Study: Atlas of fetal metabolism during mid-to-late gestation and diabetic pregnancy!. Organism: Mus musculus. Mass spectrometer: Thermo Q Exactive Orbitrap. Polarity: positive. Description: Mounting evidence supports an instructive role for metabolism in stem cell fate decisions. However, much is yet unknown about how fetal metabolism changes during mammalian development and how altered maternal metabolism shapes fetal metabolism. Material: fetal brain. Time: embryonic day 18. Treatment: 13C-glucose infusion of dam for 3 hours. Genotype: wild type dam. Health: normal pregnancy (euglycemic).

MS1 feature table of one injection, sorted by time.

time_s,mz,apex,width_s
1256,298.9199,5.3e3,131
1256,213.1311,4.3e3,59
1259,212.0898,1.2e5,31
1259,296.9242,3.0e4,168
1259,180.0435,2.9e4,203
1259,274.9922,2.7e4,178
1259,340.9137,1.7e4,165
1259,125.0374,1.2e4,186
1259,362.8956,1.2e4,152
1259,406.8851,9.0e3,148
1259,292.9063,7.9e3,90
1259,423.1805,7.2e3,131
1259,121.9726,6.9e3,138
1259,161.9979,5.9e3,89
1259,226.1062,5.7e3,35
1259,223.9788,5.6e3,124
1259,354.0335,5.5e3,56
1259,191.0265,4.4e3,25
1263,164.0660,1.4e5,203
1263,212.0620,5.8e4,53
1263,142.9474,2.4e4,168
1263,163.0320,1.6e4,169
1263,203.0054,1.0e4,152
1263,155.9894,7.7e3,159
1263,384.9030,7.6e3,148
1263,257.9659,7.1e3,152
1263,294.0236,6.8e3,145
1263,134.0804,6.0e3,148
1263,250.9319,5.8e3,141
1263,240.0467,5.6e3,159
1263,108.0806,4.9e3,114
1266,212.1293,5.5e4,63
1266,219.9816,3.7e4,165
1266,198.9607,9.9e3,159
1266,223.9530,7.2e3,152
1266,278.9264,6.7e3,138
1266,193.1425,4.7e3,134
1266,239.9309,4.6e3,48
1266,176.1272,4.5e3,96
1266,180.1009,4.5e3,135
